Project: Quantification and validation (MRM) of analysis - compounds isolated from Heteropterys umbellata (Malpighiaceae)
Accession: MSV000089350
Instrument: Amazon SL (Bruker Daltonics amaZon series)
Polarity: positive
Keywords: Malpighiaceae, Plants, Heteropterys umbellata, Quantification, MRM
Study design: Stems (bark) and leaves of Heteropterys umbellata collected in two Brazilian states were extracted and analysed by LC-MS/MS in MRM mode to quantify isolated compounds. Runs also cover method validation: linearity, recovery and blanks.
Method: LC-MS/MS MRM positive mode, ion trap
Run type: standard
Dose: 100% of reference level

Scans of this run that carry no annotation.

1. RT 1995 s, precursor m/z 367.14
349.13 | 100%; 271.19 | 74%; 222.82 | 55%; 293.20 | 49%; 253.95 | 48%; 338.95 | 40%; 349.55 | 10%; 271.62 | 7%; 254.32 | 4%; 223.19 | 4%

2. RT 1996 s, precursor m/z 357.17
357.08 | 100%; 283.02 | 91%; 208.96 | 85%; 224.91 | 41%; 333.41 | 37%; 196.88 | 31%; 332.25 | 29%; 259.20 | 26%; 339.22 | 25%; 297.24 | 24%; 222.94 | 23%; 325.07 | 22%; 338.19 | 19%; 123.23 | 17%; 198.94 | 17%; 192.95 | 17%; 310.06 | 16%; 191.20 | 16%

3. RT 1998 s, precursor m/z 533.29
515.23 | 100%; 403.12 | 76%; 271.03 | 67%; 327.05 | 65%; 211.00 | 63%; 298.97 | 61%; 311.07 | 60%; 239.04 | 60%; 325.17 | 60%; 459.14 | 59%; 372.98 | 58%; 234.07 | 52%; 197.03 | 48%; 255.09 | 44%; 443.32 | 42%; 268.94 | 42%; 324.07 | 39%; 181.05 | 37%

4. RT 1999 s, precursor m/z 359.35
359.31 | 100%; 359.68 | 16%; 331.26 | 15%; 313.18 | 13%; 143.07 | 8%; 329.20 | 5%; 313.45 | 4%; 331.59 | 3%; 251.20 | 3%; 125.20 | 3%; 189.19 | 2%; 339.70 | 2%; 146.94 | 1%; 285.70 | 1%; 313.74 | 1%

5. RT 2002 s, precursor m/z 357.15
208.99 | 100%; 333.35 | 58%; 357.17 | 40%; 283.06 | 35%; 196.94 | 20%; 338.19 | 16%; 291.07 | 14%; 209.38 | 14%; 295.95 | 12%; 271.07 | 11%; 226.94 | 10%; 265.02 | 10%; 137.01 | 10%; 339.20 | 10%; 311.09 | 9%; 224.85 | 9%; 340.06 | 9%; 332.33 | 9%

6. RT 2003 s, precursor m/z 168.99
109.25 | 100%; 151.08 | 32%; 109.62 | 22%; 123.27 | 15%; 141.14 | 13%; 149.44 | 9%; 95.45 | 7%; 127.15 | 7%; 151.34 | 6%; 160.56 | 6%; 123.65 | 5%; 113.18 | 5%; 112.19 | 4%; 160.07 | 4%; 169.01 | 4%; 111.32 | 4%; 98.32 | 4%; 124.30 | 3%

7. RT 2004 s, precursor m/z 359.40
359.32 | 100%; 359.70 | 14%; 331.29 | 8%; 329.32 | 3%; 332.20 | 2%; 157.20 | 2%; 296.19 | 1%; 331.70 | 1%

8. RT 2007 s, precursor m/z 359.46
359.28 | 100%; 359.68 | 16%; 331.26 | 7%; 311.14 | 4%; 341.23 | 2%; 137.20 | 1%; 323.19 | 1%; 271.05 | 1%; 251.07 | 1%; 331.62 | 1%; 313.10 | 1%; 181.00 | 1%; 312.19 | 1%; 340.32 | 1%; 210.02 | 1%; 342.35 | 1%; 211.07 | 1%; 295.19 | 1%

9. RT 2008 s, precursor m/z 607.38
311.07 | 100%; 254.97 | 88%; 196.94 | 87%; 345.07 | 85%; 329.15 | 78%; 477.22 | 74%; 387.08 | 73%; 327.09 | 69%; 224.87 | 62%; 533.29 | 56%; 271.05 | 49%; 359.18 | 47%; 343.10 | 46%; 285.05 | 45%; 213.03 | 43%; 401.22 | 41%; 419.24 | 40%; 549.16 | 40%

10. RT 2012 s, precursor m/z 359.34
359.29 | 100%; 359.68 | 13%; 331.30 | 6%; 280.20 | 5%; 243.70 | 5%; 271.01 | 3%; 219.82 | 3%; 134.94 | 3%; 171.20 | 2%; 256.71 | 2%; 340.39 | 2%; 265.07 | 2%; 334.82 | 2%; 115.18 | 2%; 299.07 | 2%; 339.19 | 2%; 341.10 | 1%; 297.07 | 1%
